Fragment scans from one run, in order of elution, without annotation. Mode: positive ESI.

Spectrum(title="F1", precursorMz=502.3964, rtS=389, peakList=[
    (500.360,94),
    (499.351,113),
    (492.884,94),
    (486.352,277),
    (485.435,137),
    (485.347,1000),
    (469.737,78),
    (441.325,141),
    (440.140,82),
    (433.332,86),
    (407.281,94),
    (361.207,133),
    (360.208,168),
    (359.206,512),
    (355.755,105),
    (339.685,98),
    (317.254,78),
    (315.172,113),
    (291.230,180),
    (285.186,98),
    (253.153,94),
    (247.209,141),
    (228.124,78),
    (221.135,164),
    (206.127,94),
    (183.105,86),
    (177.115,176),
    (166.092,98),
    (165.088,102),
    (163.076,90),
    (149.099,105),
    (134.086,164),
    (133.087,215),
    (127.151,74),
    (121.066,145),
    (107.052,90)
])

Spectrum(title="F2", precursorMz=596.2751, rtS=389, peakList=[
    (587.909,91),
    (586.910,109),
    (580.229,56),
    (563.824,66),
    (553.416,56),
    (495.359,61),
    (476.857,63),
    (415.257,81),
    (400.142,93),
    (399.320,93),
    (399.148,146),
    (369.136,78),
    (344.251,63),
    (342.101,182),
    (341.307,61),
    (341.102,573),
    (326.704,58),
    (315.288,73),
    (314.244,56),
    (296.188,78),
    (295.693,53),
    (282.272,61),
    (273.924,71),
    (222.118,86),
    (221.115,149),
    (199.131,58),
    (194.084,104),
    (193.085,359),
    (175.115,68),
    (164.080,252),
    (163.076,1000),
    (155.069,58),
    (149.091,63),
    (149.059,811),
    (105.033,336),
    (91.053,63)
])

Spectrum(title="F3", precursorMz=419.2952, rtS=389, peakList=[
    (417.274,116),
    (416.363,116),
    (408.828,116),
    (401.222,128),
    (382.046,110),
    (371.210,209),
    (365.302,116),
    (347.246,128),
    (280.211,110),
    (274.167,81),
    (273.164,110),
    (256.112,122),
    (245.032,110),
    (239.151,215),
    (205.126,157),
    (189.121,163),
    (181.977,116),
    (178.111,122),
    (164.077,227),
    (163.076,1000),
    (147.083,110),
    (138.091,157),
    (111.080,128),
    (105.033,302)
])

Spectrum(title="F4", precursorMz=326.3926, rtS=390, peakList=[
    (324.293,112),
    (323.310,164),
    (308.145,142),
    (303.290,373),
    (303.189,142),
    (287.277,134),
    (286.276,239),
    (285.279,1000),
    (283.268,142),
    (267.271,201),
    (267.109,142),
    (195.167,142),
    (183.100,164),
    (166.097,194),
    (165.093,164),
    (159.135,172),
    (152.151,157),
    (143.084,157),
    (137.135,142),
    (131.108,149),
    (111.116,209),
    (105.068,157),
    (95.087,142)
])

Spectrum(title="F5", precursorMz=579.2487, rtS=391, peakList=[
    (577.349,127),
    (576.412,73),
    (572.905,119),
    (572.404,68),
    (571.900,133),
    (483.286,88),
    (480.797,88),
    (472.283,62),
    (438.733,65),
    (399.143,110),
    (365.127,119),
    (341.096,113),
    (289.165,65),
    (252.160,65),
    (243.146,73),
    (243.115,59),
    (232.132,65),
    (229.140,73),
    (227.125,68),
    (221.140,73),
    (199.128,71),
    (194.088,121),
    (193.086,393),
    (193.059,65),
    (188.107,71),
    (183.211,93),
    (177.112,186),
    (164.077,104),
    (163.075,1000),
    (149.059,540),
    (146.096,82),
    (144.077,59),
    (134.091,62),
    (133.083,116),
    (105.033,153),
    (100.962,73)
])

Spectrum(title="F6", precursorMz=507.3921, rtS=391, peakList=[
    (505.863,350),
    (504.690,124),
    (504.303,161),
    (501.835,210),
    (501.336,301),
    (500.359,134),
    (499.850,156),
    (499.361,371),
    (498.855,1000),
    (496.315,124),
    (485.835,124),
    (483.299,124),
    (473.298,129),
    (455.314,140),
    (454.849,151),
    (445.321,124),
    (429.322,366),
    (425.374,177),
    (424.367,290),
    (406.250,210),
    (351.938,140),
    (333.181,118),
    (313.265,118),
    (295.688,129),
    (274.240,118),
    (257.195,124),
    (244.120,118),
    (237.105,118),
    (214.225,134),
    (199.094,161),
    (177.115,134),
    (175.099,129),
    (133.085,290),
    (124.080,145),
    (105.074,140),
    (102.068,140)
])

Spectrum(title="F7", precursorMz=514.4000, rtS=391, peakList=[
    (512.831,536),
    (512.361,495),
    (512.321,433),
    (512.005,247),
    (508.847,278),
    (508.341,412),
    (506.666,258),
    (506.368,1000),
    (506.320,227),
    (505.864,907),
    (503.320,278),
    (499.336,319),
    (480.375,258),
    (466.876,227),
    (465.116,237),
    (456.742,237),
    (445.938,247),
    (428.816,227),
    (415.259,556),
    (414.753,361),
    (390.337,227),
    (380.796,278),
    (373.206,268),
    (364.774,258),
    (319.205,237),
    (295.695,227),
    (276.176,278),
    (274.167,258),
    (221.163,258),
    (200.001,258),
    (177.113,278),
    (149.099,216),
    (145.062,247),
    (131.003,216),
    (122.070,227),
    (102.070,258)
])

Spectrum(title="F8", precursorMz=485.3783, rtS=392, peakList=[
    (483.846,467),
    (483.412,145),
    (483.404,169),
    (483.174,74),
    (482.407,270),
    (480.317,109),
    (479.820,268),
    (479.324,336),
    (478.345,93),
    (477.846,175),
    (477.345,497),
    (476.842,1000),
    (468.316,131),
    (465.378,202),
    (443.058,77),
    (408.346,74),
    (407.334,388),
    (393.253,172),
    (392.749,161),
    (384.728,117),
    (384.239,109),
    (379.788,82),
    (351.694,79),
    (265.161,115),
    (261.199,71),
    (257.249,82),
    (243.152,164),
    (239.148,85),
    (221.139,180),
    (213.218,90),
    (188.172,87),
    (177.112,104),
    (141.117,126),
    (133.087,172),
    (124.993,74),
    (102.066,128)
])

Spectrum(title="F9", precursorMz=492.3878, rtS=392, peakList=[
    (490.827,453),
    (490.763,231),
    (490.371,205),
    (490.314,710),
    (486.834,231),
    (486.323,333),
    (484.948,214),
    (484.850,402),
    (484.449,214),
    (484.351,940),
    (483.846,1000),
    (477.310,188),
    (472.218,239),
    (460.207,180),
    (455.311,180),
    (437.676,214),
    (402.166,188),
    (395.220,231),
    (392.758,214),
    (384.240,188),
    (375.191,188),
    (342.762,197),
    (339.674,197),
    (312.857,180),
    (301.847,214),
    (283.720,205),
    (254.133,197),
    (243.152,197),
    (177.111,316),
    (163.115,222),
    (151.074,180),
    (133.088,214),
    (102.068,265)
])

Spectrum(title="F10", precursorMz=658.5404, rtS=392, peakList=[
    (656.489,453),
    (655.387,469),
    (642.486,828),
    (641.475,625),
    (639.473,328),
    (639.418,656),
    (622.443,328),
    (560.331,359),
    (452.339,375),
    (395.242,328),
    (365.136,578),
    (353.218,328),
    (315.281,312),
    (310.089,375),
    (309.277,328),
    (298.739,312),
    (291.923,438),
    (284.176,312),
    (271.254,312),
    (270.895,312),
    (267.086,312),
    (264.151,312),
    (259.102,328),
    (251.980,359),
    (251.185,312),
    (221.139,344),
    (187.026,359),
    (185.131,312),
    (178.114,641),
    (177.111,438),
    (175.094,344),
    (162.106,359),
    (133.086,1000),
    (119.085,312),
    (113.130,328),
    (109.065,359)
])

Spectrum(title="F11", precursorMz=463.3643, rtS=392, peakList=[
    (461.838,238),
    (458.316,89),
    (457.813,209),
    (457.304,715),
    (456.323,76),
    (455.833,126),
    (455.329,381),
    (454.831,1000),
    (453.832,83),
    (447.311,79),
    (446.828,79),
    (446.315,156),
    (445.219,119),
    (439.245,86),
    (431.509,79),
    (401.910,83),
    (373.212,189),
    (371.236,146),
    (370.738,305),
    (343.775,103),
    (333.189,103),
    (314.251,86),
    (301.269,106),
    (271.260,86),
    (265.160,79),
    (257.254,79),
    (252.027,109),
    (232.132,76),
    (230.134,86),
    (177.110,199),
    (166.092,96),
    (134.087,139),
    (133.084,116),
    (102.072,79)
])

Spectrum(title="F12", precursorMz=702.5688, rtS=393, peakList=[
    (700.520,214),
    (700.127,179),
    (699.470,259),
    (688.288,188),
    (686.510,402),
    (685.506,1000),
    (665.288,214),
    (564.150,179),
    (549.792,170),
    (511.335,170),
    (503.304,232),
    (483.264,179),
    (471.352,170),
    (455.349,170),
    (416.173,170),
    (401.185,196),
    (394.902,188),
    (365.134,402),
    (343.152,170),
    (318.087,170),
    (317.704,205),
    (315.290,304),
    (311.199,170),
    (309.176,170),
    (297.226,205),
    (283.034,170),
    (271.269,232),
    (265.166,205),
    (238.141,232),
    (231.212,232),
    (222.142,473),
    (221.144,241),
    (175.133,205),
    (154.097,214),
    (123.080,170),
    (105.031,170)
])

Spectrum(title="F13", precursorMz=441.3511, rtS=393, peakList=[
    (439.822,114),
    (439.381,100),
    (439.306,71),
    (438.374,97),
    (437.256,71),
    (436.294,117),
    (435.793,289),
    (435.292,357),
    (433.820,123),
    (433.315,600),
    (432.814,1000),
    (431.311,117),
    (424.805,86),
    (423.243,97),
    (421.355,209),
    (379.792,97),
    (377.213,74),
    (351.197,312),
    (349.232,89),
    (348.718,103),
    (343.256,86),
    (340.206,174),
    (331.169,111),
    (318.708,89),
    (311.114,103),
    (254.140,71),
    (243.149,71),
    (221.139,91),
    (199.128,69),
    (198.991,106),
    (188.102,71),
    (177.112,126),
    (133.089,194),
    (127.150,83),
    (124.081,69),
    (117.087,74)
])

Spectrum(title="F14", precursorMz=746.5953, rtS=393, peakList=[
    (730.539,74),
    (729.543,206),
    (697.483,44),
    (594.724,44),
    (566.599,48),
    (547.390,53),
    (493.917,46),
    (485.374,151),
    (484.371,225),
    (483.369,1000),
    (453.338,55),
    (426.243,44),
    (422.279,44),
    (411.247,57),
    (377.237,46),
    (376.285,44),
    (345.059,48),
    (324.158,48),
    (315.295,46),
    (311.199,53),
    (298.162,42),
    (288.205,68),
    (271.259,53),
    (229.103,57),
    (227.132,42),
    (215.091,46),
    (193.020,46),
    (178.116,44),
    (161.118,55),
    (152.082,44),
    (133.085,50),
    (129.078,66),
    (125.094,42),
    (109.102,90),
    (98.106,46),
    (97.106,42)
])

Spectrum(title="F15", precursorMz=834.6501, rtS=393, peakList=[
    (832.602,215),
    (830.114,278),
    (818.589,443),
    (817.589,1000),
    (804.876,241),
    (797.307,253),
    (783.061,316),
    (732.380,253),
    (635.379,215),
    (607.789,316),
    (576.294,304),
    (569.319,215),
    (552.448,253),
    (551.141,304),
    (491.380,241),
    (428.162,241),
    (427.153,342),
    (425.234,443),
    (419.257,266),
    (412.231,253),
    (395.278,241),
    (313.029,253),
    (277.171,253),
    (275.928,241),
    (239.142,241),
    (236.961,266),
    (206.869,253),
    (203.109,266),
    (177.110,278),
    (163.077,481),
    (161.118,253),
    (149.055,266),
    (135.117,278),
    (133.089,329),
    (113.130,253),
    (97.098,241)
])

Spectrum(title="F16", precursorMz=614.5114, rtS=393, peakList=[
    (612.467,286),
    (598.462,357),
    (597.459,1000),
    (516.315,170),
    (512.248,196),
    (416.255,277),
    (415.249,375),
    (411.239,196),
    (397.253,187),
    (359.033,170),
    (354.216,170),
    (351.188,205),
    (324.197,179),
    (315.175,187),
    (313.256,187),
    (308.096,241),
    (298.238,170),
    (280.148,241),
    (279.244,196),
    (271.266,179),
    (265.163,527),
    (252.163,250),
    (248.038,170),
    (243.164,268),
    (227.242,304),
    (221.135,473),
    (207.092,196),
    (206.155,196),
    (201.160,214),
    (178.109,170),
    (177.116,196),
    (149.057,187),
    (139.112,196),
    (133.087,179),
    (131.069,187),
    (117.093,196)
])

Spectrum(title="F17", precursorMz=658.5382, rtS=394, peakList=[
    (656.900,93),
    (656.476,106),
    (643.484,182),
    (642.485,309),
    (641.482,1000),
    (639.417,148),
    (638.402,97),
    (637.102,93),
    (603.387,161),
    (598.478,106),
    (544.876,97),
    (508.305,89),
    (497.316,97),
    (482.388,208),
    (471.773,93),
    (460.165,110),
    (459.285,127),
    (435.362,93),
    (403.339,89),
    (403.203,93),
    (376.258,97),
    (370.182,97),
    (281.191,102),
    (271.320,102),
    (271.265,119),
    (267.181,93),
    (263.960,114),
    (261.106,89),
    (221.140,157),
    (213.092,97),
    (191.108,97),
    (177.110,284),
    (158.074,93),
    (136.071,93),
    (133.088,229),
    (95.050,102)
])

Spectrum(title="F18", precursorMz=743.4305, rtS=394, peakList=[
    (743.436,54),
    (739.512,48),
    (739.429,42),
    (730.538,96),
    (729.539,207),
    (677.011,42),
    (591.823,44),
    (505.137,48),
    (493.206,48),
    (489.346,42),
    (485.372,63),
    (484.369,412),
    (483.367,1000),
    (482.918,46),
    (465.275,48),
    (449.948,44),
    (444.855,42),
    (441.219,50),
    (427.286,42),
    (427.157,48),
    (412.865,46),
    (401.258,42),
    (399.209,42),
    (373.064,42),
    (337.108,54),
    (319.294,44),
    (313.272,52),
    (309.193,42),
    (261.987,44),
    (219.119,44),
    (160.143,50),
    (135.080,61),
    (126.100,40),
    (117.092,44),
    (109.031,46),
    (97.099,52)
])

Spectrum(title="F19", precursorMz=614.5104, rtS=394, peakList=[
    (603.469,128),
    (599.463,359),
    (599.388,113),
    (598.461,205),
    (597.460,1000),
    (572.183,118),
    (567.290,128),
    (535.431,113),
    (518.301,108),
    (513.284,123),
    (491.397,179),
    (482.221,108),
    (455.192,149),
    (415.254,405),
    (377.270,108),
    (371.225,159),
    (320.755,118),
    (315.289,169),
    (299.289,108),
    (276.159,133),
    (271.271,154),
    (265.165,118),
    (255.177,113),
    (230.146,133),
    (223.154,113),
    (221.135,302),
    (208.129,133),
    (193.125,118),
    (187.111,108),
    (177.114,528),
    (177.078,108),
    (173.092,123),
    (163.143,108),
    (163.123,138),
    (133.084,179),
    (117.094,128)
])

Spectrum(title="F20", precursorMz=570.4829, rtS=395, peakList=[
    (568.443,124),
    (555.433,130),
    (554.432,299),
    (553.429,1000),
    (552.780,66),
    (552.425,121),
    (528.501,103),
    (527.997,124),
    (480.800,63),
    (447.360,69),
    (379.199,66),
    (371.227,293),
    (364.770,88),
    (352.336,85),
    (340.205,82),
    (331.208,63),
    (315.282,163),
    (299.245,69),
    (295.684,88),
    (281.754,73),
    (271.261,160),
    (266.169,69),
    (265.165,193),
    (244.149,91),
    (243.153,63),
    (240.121,73),
    (227.200,63),
    (221.138,245),
    (207.124,63),
    (191.100,66),
    (179.124,63),
    (177.113,193),
    (161.125,69),
    (133.085,233),
    (95.089,76),
    (89.057,66)
])

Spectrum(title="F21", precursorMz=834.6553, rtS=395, peakList=[
    (832.512,386),
    (827.136,314),
    (819.582,343),
    (818.593,357),
    (817.581,1000),
    (782.547,286),
    (709.549,271),
    (694.085,300),
    (603.361,286),
    (599.305,372),
    (583.927,286),
    (577.087,286),
    (518.907,329),
    (511.338,243),
    (487.294,286),
    (479.269,372),
    (479.213,329),
    (415.261,286),
    (397.237,286),
    (370.661,286),
    (332.969,329),
    (317.183,300),
    (315.287,271),
    (283.128,314),
    (283.081,300),
    (272.274,300),
    (265.150,271),
    (229.010,343),
    (221.137,229),
    (219.104,271),
    (191.105,271),
    (177.116,329),
    (149.094,300),
    (144.955,314),
    (144.001,300),
    (124.078,300)
])

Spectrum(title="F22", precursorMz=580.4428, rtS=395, peakList=[
    (578.418,206),
    (577.861,217),
    (577.418,289),
    (574.874,516),
    (574.388,516),
    (572.408,1000),
    (571.903,505),
    (535.804,217),
    (459.208,279),
    (447.318,206),
    (431.761,227),
    (368.334,217),
    (367.336,351),
    (361.123,268),
    (357.212,237),
    (343.285,237),
    (343.064,227),
    (317.198,227),
    (309.202,237),
    (262.116,248),
    (232.129,248),
    (230.155,279),
    (201.153,206),
    (192.124,227),
    (177.113,444),
    (155.103,248),
    (144.075,320),
    (141.167,227),
    (133.086,361),
    (125.093,258),
    (111.118,248),
    (111.069,237),
    (109.073,289)
])

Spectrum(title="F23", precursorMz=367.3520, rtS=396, peakList=[
    (365.222,60),
    (365.135,1000),
    (349.312,66),
    (327.199,98),
    (327.100,63),
    (324.326,47),
    (291.197,69),
    (259.236,63),
    (257.217,66),
    (247.227,60),
    (243.100,57),
    (240.062,73),
    (227.185,66),
    (227.127,57),
    (193.197,69),
    (188.932,60),
    (173.130,91),
    (168.102,95),
    (165.092,57),
    (159.114,54),
    (145.100,114),
    (135.114,57),
    (134.084,63),
    (124.077,69),
    (118.074,79),
    (117.072,60),
    (115.052,98),
    (113.069,69),
    (97.100,76),
    (95.085,69)
])

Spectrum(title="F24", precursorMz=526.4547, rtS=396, peakList=[
    (524.812,93),
    (524.423,82),
    (517.939,86),
    (512.405,86),
    (511.423,121),
    (510.408,450),
    (509.404,1000),
    (505.821,100),
    (495.328,104),
    (483.339,82),
    (456.152,93),
    (436.770,86),
    (429.265,82),
    (354.231,89),
    (329.203,125),
    (328.203,121),
    (327.202,525),
    (315.292,114),
    (313.272,143),
    (308.177,93),
    (268.212,86),
    (266.164,96),
    (265.163,104),
    (262.103,89),
    (257.166,107),
    (227.131,129),
    (221.137,364),
    (203.146,79),
    (199.120,89),
    (195.106,79),
    (177.111,332),
    (172.110,79),
    (133.087,361),
    (127.148,168),
    (126.103,79),
    (117.091,79)
])

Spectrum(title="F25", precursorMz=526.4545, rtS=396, peakList=[
    (524.418,44),
    (523.537,48),
    (510.474,46),
    (510.407,241),
    (509.404,1000),
    (508.375,64),
    (507.371,73),
    (453.273,44),
    (428.260,67),
    (427.261,43),
    (425.221,67),
    (403.347,53),
    (385.224,43),
    (372.243,44),
    (329.203,48),
    (328.201,66),
    (327.202,340),
    (322.031,55),
    (315.290,71),
    (310.204,59),
    (293.225,48),
    (291.224,50),
    (283.175,71),
    (271.264,110),
    (265.164,73),
    (243.155,44),
    (239.149,96),
    (223.159,53),
    (221.192,55),
    (221.137,192),
    (199.126,129),
    (191.109,43),
    (183.209,98),
    (177.113,190),
    (173.113,48),
    (133.085,461)
])

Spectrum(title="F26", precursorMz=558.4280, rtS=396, peakList=[
    (556.436,587),
    (556.338,174),
    (552.863,152),
    (552.362,631),
    (550.388,522),
    (549.889,1000),
    (548.507,174),
    (532.959,167),
    (531.015,167),
    (527.872,152),
    (523.528,181),
    (508.745,167),
    (507.378,319),
    (459.291,159),
    (458.786,181),
    (414.750,181),
    (375.198,203),
    (345.246,145),
    (333.199,167),
    (320.186,152),
    (305.151,145),
    (295.685,152),
    (265.166,217),
    (254.168,167),
    (227.131,174),
    (177.114,319),
    (164.079,225),
    (160.115,181),
    (147.119,145),
    (123.080,181),
    (117.088,167),
    (113.056,167),
    (101.044,167)
])

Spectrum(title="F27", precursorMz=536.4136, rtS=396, peakList=[
    (533.393,166),
    (533.334,166),
    (530.852,214),
    (530.363,345),
    (528.882,186),
    (528.381,1000),
    (527.881,993),
    (527.772,145),
    (519.881,193),
    (500.002,152),
    (498.816,152),
    (495.301,166),
    (477.786,152),
    (472.309,159),
    (439.258,297),
    (437.273,255),
    (426.325,145),
    (399.741,152),
    (371.239,145),
    (371.197,166),
    (364.786,145),
    (359.232,152),
    (321.717,159),
    (320.755,166),
    (301.722,145),
    (301.215,159),
    (289.154,152),
    (219.116,166),
    (188.104,159),
    (155.096,166),
    (134.093,166),
    (133.084,531),
    (124.077,145),
    (117.089,152),
    (89.059,152)
])

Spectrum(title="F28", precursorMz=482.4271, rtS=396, peakList=[
    (479.217,64),
    (475.403,58),
    (467.382,122),
    (466.381,342),
    (465.380,1000),
    (463.189,70),
    (458.213,75),
    (457.141,61),
    (450.302,58),
    (384.227,116),
    (364.140,72),
    (362.219,64),
    (353.208,87),
    (321.243,58),
    (316.292,64),
    (315.286,130),
    (299.059,64),
    (284.178,177),
    (283.174,786),
    (271.266,67),
    (239.148,61),
    (228.234,64),
    (221.140,200),
    (218.101,55),
    (210.194,67),
    (199.131,128),
    (178.119,55),
    (177.112,113),
    (155.103,61),
    (153.092,75),
    (151.064,61),
    (144.077,64),
    (141.115,55),
    (133.086,278),
    (127.150,70),
    (113.147,58)
])

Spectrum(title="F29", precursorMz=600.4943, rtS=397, peakList=[
    (598.465,67),
    (598.387,70),
    (597.462,103),
    (594.407,74),
    (593.917,146),
    (585.447,141),
    (584.444,398),
    (583.438,1000),
    (561.396,55),
    (533.313,67),
    (518.370,156),
    (517.372,115),
    (451.370,65),
    (416.252,65),
    (415.253,106),
    (397.244,122),
    (371.227,62),
    (365.131,74),
    (354.223,74),
    (345.294,74),
    (301.276,146),
    (293.210,55),
    (279.257,53),
    (274.184,53),
    (265.168,65),
    (257.250,151),
    (221.142,331),
    (207.118,67),
    (183.213,67),
    (175.098,79),
    (174.075,60),
    (169.191,53),
    (161.115,53),
    (133.086,472),
    (127.147,50),
    (99.116,65)
])

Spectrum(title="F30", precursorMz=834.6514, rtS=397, peakList=[
    (832.436,232),
    (819.603,220),
    (818.592,220),
    (817.579,1000),
    (799.116,256),
    (775.419,183),
    (773.576,159),
    (751.521,305),
    (543.958,244),
    (529.319,195),
    (497.294,232),
    (492.328,232),
    (471.061,232),
    (457.286,244),
    (374.175,232),
    (371.216,244),
    (368.203,256),
    (342.218,305),
    (333.183,268),
    (287.109,280),
    (231.052,232),
    (229.140,268),
    (221.139,244),
    (193.106,244),
    (185.120,293),
    (135.079,207),
    (133.092,354),
    (133.063,244),
    (130.076,244),
    (117.085,244)
])

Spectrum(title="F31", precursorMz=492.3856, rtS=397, peakList=[
    (490.365,75),
    (487.377,46),
    (486.831,212),
    (486.329,320),
    (485.860,46),
    (485.353,50),
    (484.850,178),
    (484.353,701),
    (483.850,1000),
    (483.299,46),
    (481.308,50),
    (475.344,85),
    (472.296,77),
    (409.315,52),
    (395.731,120),
    (395.229,141),
    (393.742,50),
    (393.247,174),
    (392.748,199),
    (384.732,75),
    (384.238,127),
    (342.767,48),
    (320.752,83),
    (317.718,52),
    (295.688,52),
    (288.708,50),
    (274.184,46),
    (221.140,54),
    (199.133,50),
    (177.113,108),
    (167.098,54),
    (161.095,66),
    (146.089,48),
    (133.085,224),
    (113.133,48)
])

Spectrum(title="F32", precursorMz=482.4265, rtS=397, peakList=[
    (466.379,255),
    (465.379,1000),
    (421.376,79),
    (392.744,79),
    (384.741,140),
    (384.240,104),
    (372.207,90),
    (362.726,86),
    (353.213,122),
    (333.698,94),
    (333.183,97),
    (325.257,76),
    (315.297,94),
    (304.179,72),
    (284.183,72),
    (283.176,464),
    (271.262,76),
    (268.215,83),
    (265.166,237),
    (243.154,76),
    (221.136,288),
    (215.085,79),
    (209.048,94),
    (207.049,72),
    (199.127,166),
    (195.122,97),
    (183.129,72),
    (181.109,83),
    (177.112,248),
    (175.070,86),
    (155.101,72),
    (141.111,76),
    (133.085,338),
    (127.152,76),
    (117.100,94),
    (89.057,86)
])

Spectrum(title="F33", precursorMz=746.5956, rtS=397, peakList=[
    (730.538,422),
    (729.534,1000),
    (670.380,193),
    (656.349,211),
    (639.291,220),
    (547.334,266),
    (540.860,202),
    (513.347,202),
    (497.826,184),
    (415.264,229),
    (397.239,229),
    (349.201,211),
    (345.281,184),
    (338.107,202),
    (327.209,174),
    (307.050,184),
    (289.685,174),
    (271.262,193),
    (255.060,193),
    (240.108,211),
    (237.034,174),
    (227.238,174),
    (227.126,184),
    (221.136,266),
    (219.124,174),
    (211.071,211),
    (204.093,184),
    (197.113,202),
    (183.113,184),
    (177.111,358),
    (166.102,220),
    (159.083,174),
    (151.123,202),
    (142.977,202),
    (133.090,330),
    (95.081,202)
])

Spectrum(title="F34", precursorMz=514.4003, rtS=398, peakList=[
    (512.415,1000),
    (509.346,59),
    (508.841,146),
    (508.344,181),
    (506.863,146),
    (506.364,415),
    (505.863,529),
    (497.395,47),
    (496.391,121),
    (495.387,391),
    (483.857,36),
    (462.338,63),
    (431.257,38),
    (418.764,33),
    (415.268,51),
    (414.763,106),
    (414.710,38),
    (406.252,38),
    (353.213,35),
    (342.764,56),
    (334.749,39),
    (309.203,47),
    (291.152,42),
    (277.215,41),
    (276.152,38),
    (254.146,41),
    (177.112,175),
    (134.092,39),
    (133.087,208),
    (124.085,35),
    (102.072,35)
])

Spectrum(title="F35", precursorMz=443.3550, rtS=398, peakList=[
    (441.314,457),
    (429.368,500),
    (425.324,283),
    (424.369,457),
    (423.320,304),
    (423.131,370),
    (407.310,391),
    (405.354,457),
    (359.244,457),
    (345.299,413),
    (338.202,435),
    (265.247,413),
    (258.213,500),
    (255.196,457),
    (222.147,326),
    (199.122,478),
    (159.118,543),
    (157.150,435),
    (149.093,478),
    (133.089,935),
    (124.083,1000),
    (115.067,478),
    (112.117,500)
])

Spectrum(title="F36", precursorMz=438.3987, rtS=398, peakList=[
    (423.351,128),
    (422.356,238),
    (421.353,1000),
    (420.356,83),
    (417.272,69),
    (415.250,72),
    (391.315,124),
    (371.231,86),
    (355.270,55),
    (337.110,65),
    (322.185,72),
    (315.290,103),
    (277.039,69),
    (265.166,79),
    (243.151,72),
    (241.156,55),
    (240.170,69),
    (240.148,190),
    (239.149,334),
    (239.111,72),
    (216.177,65),
    (177.114,83),
    (164.107,83),
    (155.101,90),
    (143.034,76),
    (141.167,86),
    (135.089,97),
    (133.086,248),
    (129.073,90),
    (128.154,83),
    (117.091,86),
    (113.130,86),
    (112.122,76),
    (107.066,90),
    (105.039,93)
])

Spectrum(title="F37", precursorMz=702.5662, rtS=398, peakList=[
    (701.031,138),
    (700.525,224),
    (687.508,310),
    (686.510,590),
    (685.508,1000),
    (639.442,99),
    (605.423,129),
    (581.935,103),
    (549.219,91),
    (521.380,99),
    (516.324,99),
    (503.404,99),
    (503.305,267),
    (397.701,99),
    (392.662,103),
    (389.159,112),
    (365.139,91),
    (353.219,99),
    (349.208,95),
    (317.169,91),
    (315.290,190),
    (272.264,129),
    (271.261,237),
    (265.161,151),
    (221.135,233),
    (184.214,86),
    (184.077,108),
    (183.207,147),
    (181.192,112),
    (177.112,410),
    (145.038,91),
    (133.089,203),
    (127.150,168),
    (113.137,138),
    (109.107,86),
    (105.033,177)
])

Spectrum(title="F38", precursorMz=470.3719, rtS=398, peakList=[
    (468.389,981),
    (464.817,227),
    (464.315,596),
    (462.841,200),
    (462.339,504),
    (461.962,57),
    (461.838,1000),
    (455.345,51),
    (453.368,73),
    (452.365,371),
    (451.362,888),
    (451.311,80),
    (435.314,55),
    (417.299,55),
    (374.215,61),
    (373.713,65),
    (373.214,102),
    (371.236,67),
    (370.736,290),
    (362.223,149),
    (326.194,53),
    (301.275,67),
    (284.179,69),
    (265.166,125),
    (257.243,69),
    (243.157,82),
    (232.120,80),
    (221.139,86),
    (183.215,96),
    (177.110,116),
    (133.087,212),
    (102.068,51)
])

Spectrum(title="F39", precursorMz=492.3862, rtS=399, peakList=[
    (490.315,77),
    (489.374,96),
    (489.318,155),
    (489.262,53),
    (487.838,94),
    (487.338,106),
    (486.823,164),
    (486.324,198),
    (485.698,55),
    (485.008,57),
    (484.852,117),
    (484.350,587),
    (483.851,1000),
    (476.336,53),
    (473.355,70),
    (395.733,136),
    (393.243,155),
    (392.749,98),
    (384.234,104),
    (373.702,51),
    (351.702,55),
    (341.222,51),
    (333.182,64),
    (327.206,74),
    (323.782,53),
    (301.719,51),
    (301.275,70),
    (271.271,51),
    (254.146,89),
    (221.140,125),
    (216.068,53),
    (210.119,89),
    (177.113,134),
    (133.086,189),
    (117.094,57)
])

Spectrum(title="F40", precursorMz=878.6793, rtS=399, peakList=[
    (862.614,1000),
    (861.613,896),
    (861.539,396),
    (820.342,396),
    (817.601,375),
    (814.391,438),
    (796.557,333),
    (740.911,479),
    (680.404,459),
    (679.413,271),
    (599.387,417),
    (589.446,396),
    (553.425,479),
    (529.314,417),
    (485.295,333),
    (455.320,417),
    (443.288,438),
    (416.217,500),
    (399.303,417),
    (353.212,333),
    (335.200,396),
    (272.264,521),
    (203.115,938),
    (177.110,521),
    (177.088,583),
    (133.083,333),
    (125.091,417)
])

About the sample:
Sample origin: Homo sapiens
Instrument: maXis
Material: skin swab
Title: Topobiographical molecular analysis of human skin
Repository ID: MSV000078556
